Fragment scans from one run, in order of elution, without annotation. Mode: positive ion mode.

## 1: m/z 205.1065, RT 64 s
Dominant (>40%): 115.0598	118.0702	143.0767	146.0648
Intermediate (10-40%): 117.0643	130.0702	132.0854	142.0694	144.0833	170.0661

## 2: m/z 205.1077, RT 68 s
Dominant (>40%): 118.0713	143.0781	146.0655
Intermediate (10-40%): 115.0606	117.0643	130.0708	132.0849	142.0702	144.0848	170.0658

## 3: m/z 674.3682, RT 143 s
Dominant (>40%): 244.1344
Intermediate (10-40%): 233.1337	245.1373
Minor (<10%): 147.0819	227.1081	261.1282	268.1692	407.1937	504.2474

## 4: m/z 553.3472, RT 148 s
Dominant (>40%): 244.1345
Intermediate (10-40%): 147.0817	183.1538	211.1488	245.1372
Minor (<10%): 130.0536	212.1513	227.1081	292.2053	310.2157

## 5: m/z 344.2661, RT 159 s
Dominant (>40%): 199.1850	231.1745
Intermediate (10-40%): 200.1905
Minor (<10%): 86.1007	185.1706	227.1797	229.1605	232.1786

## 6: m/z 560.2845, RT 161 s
Dominant (>40%): 245.1190
Intermediate (10-40%): 141.1075	169.1027
Minor (<10%): 120.0838	185.1707	189.0913	217.1309	246.1199	298.1596	392.1824

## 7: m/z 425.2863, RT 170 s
Dominant (>40%): 169.1389	183.1549	197.1332	211.1483
Intermediate (10-40%): 116.0774	212.1499	215.1422
Minor (<10%): 170.1411	310.2164	312.1973

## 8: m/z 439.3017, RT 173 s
Dominant (>40%): 229.1600	326.2111
Intermediate (10-40%): 183.1543	211.1485	230.1626	327.2137
Minor (<10%): 98.0651	126.0599	195.1178	212.1516

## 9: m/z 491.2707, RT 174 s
Dominant (>40%): 229.1600
Intermediate (10-40%): 136.0808	230.1621	235.1485	245.1320
Minor (<10%): 120.0863	137.0848	183.1550	236.1518	263.1432

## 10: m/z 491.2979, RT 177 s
Dominant (>40%): 229.1601
Intermediate (10-40%): 136.0806	230.1612	235.1479	245.1324
Minor (<10%): 183.1550	236.1501	244.1330	246.1367	263.1432

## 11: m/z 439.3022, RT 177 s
Dominant (>40%): 229.1600	326.2112
Intermediate (10-40%): 183.1541	211.1483	230.1614	327.2133
Minor (<10%): 98.0646	126.0613	184.1566	212.1522

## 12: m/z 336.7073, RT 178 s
Dominant (>40%): 239.1540
Intermediate (10-40%): 116.0778	136.0724	169.1180	185.1088	242.1293	256.1788	283.1913	285.2078	313.2002

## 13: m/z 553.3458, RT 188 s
Dominant (>40%): 229.1591	326.2107
Intermediate (10-40%): 200.1432	230.1611	327.2142
Minor (<10%): 183.1179	195.1188	211.1453	228.1376	325.1918

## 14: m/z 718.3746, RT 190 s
Dominant (>40%): 244.1340	341.1857
Intermediate (10-40%): 203.1251	245.1328	342.1868
Minor (<10%): 120.0848	147.0807	217.1359	231.1215	378.1867

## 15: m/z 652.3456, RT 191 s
Dominant (>40%): 279.1378
Intermediate (10-40%): 183.1543	211.1486	233.1329	261.1263	280.1408	442.1978
Minor (<10%): 136.0815	356.1964	374.2117

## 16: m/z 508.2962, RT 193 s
Dominant (>40%): 136.0808	229.1591	244.1695
Intermediate (10-40%): 155.0866	183.1554	217.1361	230.1610	249.1653	252.1376	337.2250

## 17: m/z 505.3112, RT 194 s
Dominant (>40%): 229.1591
Intermediate (10-40%): 136.0805	155.0866	183.1530	217.1386	230.1610	244.1708	249.1641	337.2269	365.2188

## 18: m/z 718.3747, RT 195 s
Dominant (>40%): 244.1336	341.1853
Intermediate (10-40%): 203.1257	231.1221	245.1326	342.1875
Minor (<10%): 147.0806	155.1209	217.1375	404.1658

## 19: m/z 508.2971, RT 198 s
Dominant (>40%): 136.0810	155.0872	183.1540	217.1374	244.1705	252.1384	337.2268	365.2198
Intermediate (10-40%): 233.1317	245.1386

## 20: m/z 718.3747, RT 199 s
Dominant (>40%): 341.1854
Intermediate (10-40%): 231.1204	244.1339	245.1336	342.1878
Minor (<10%): 120.0883	203.1267	217.1366	404.1650	488.2487

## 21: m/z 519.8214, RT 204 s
Dominant (>40%): 127.0927	155.0868	185.1695	410.2528
Intermediate (10-40%): 116.0763	213.1646	240.1635	313.6973	336.2057	342.2072

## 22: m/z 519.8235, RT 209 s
Dominant (>40%): 155.0873	185.1702	342.2090	410.2554
Intermediate (10-40%): 116.0766	127.0934	213.1639	240.1630	302.1562	313.6976

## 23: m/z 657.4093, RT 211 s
Dominant (>40%): 263.1447	360.1970
Intermediate (10-40%): 199.1501	361.1985
Minor (<10%): 171.1548	195.1190	197.1344	264.1473	296.2018	362.2039

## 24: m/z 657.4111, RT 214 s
Dominant (>40%): 263.1435	360.1954
Intermediate (10-40%): 199.1490	361.1971
Minor (<10%): 169.1382	171.1543	195.1172	197.1334	264.1463	298.2140

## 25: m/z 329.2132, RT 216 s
Dominant (>40%): 171.1536	199.1489
Intermediate (10-40%): 120.0874	172.1566	263.1426	264.1472	280.2031
Minor (<10%): 169.1396	197.1337	200.1498

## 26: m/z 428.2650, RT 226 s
Dominant (>40%): 199.1132	263.1415	298.1807	397.2469
Intermediate (10-40%): 169.1385	171.1193	197.1335	280.1690	296.1992	369.2522

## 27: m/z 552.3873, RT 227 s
Dominant (>40%): 211.1494	229.1607
Intermediate (10-40%): 183.1552	230.1631
Minor (<10%): 184.1575	212.1507	306.2223	324.2314	342.2428	421.2788

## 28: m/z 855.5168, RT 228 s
Dominant (>40%): 360.1952
Intermediate (10-40%): 263.1439	298.1800	361.1973	397.2467	496.3148
Minor (<10%): 197.1326	296.2000	369.2523	398.2495

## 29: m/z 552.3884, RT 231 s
Dominant (>40%): 211.1488	229.1601
Intermediate (10-40%): 183.1538	230.1616
Minor (<10%): 184.1570	212.1507	306.2212	324.2311	342.2417	439.2926

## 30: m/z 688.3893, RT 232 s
Dominant (>40%): 169.1374	338.1378	409.2098	437.2036
Intermediate (10-40%): 155.0868	170.1412	197.1329	241.0860	339.1423	438.2034

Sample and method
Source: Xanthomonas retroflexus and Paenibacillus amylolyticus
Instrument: microTOF LC
Treatment: co-culture interaction zone
Medium: 50% tryptic soy agar
Extract: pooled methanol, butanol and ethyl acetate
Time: 48 h
Project: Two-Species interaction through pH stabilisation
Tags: Metabolomics, Bacteria
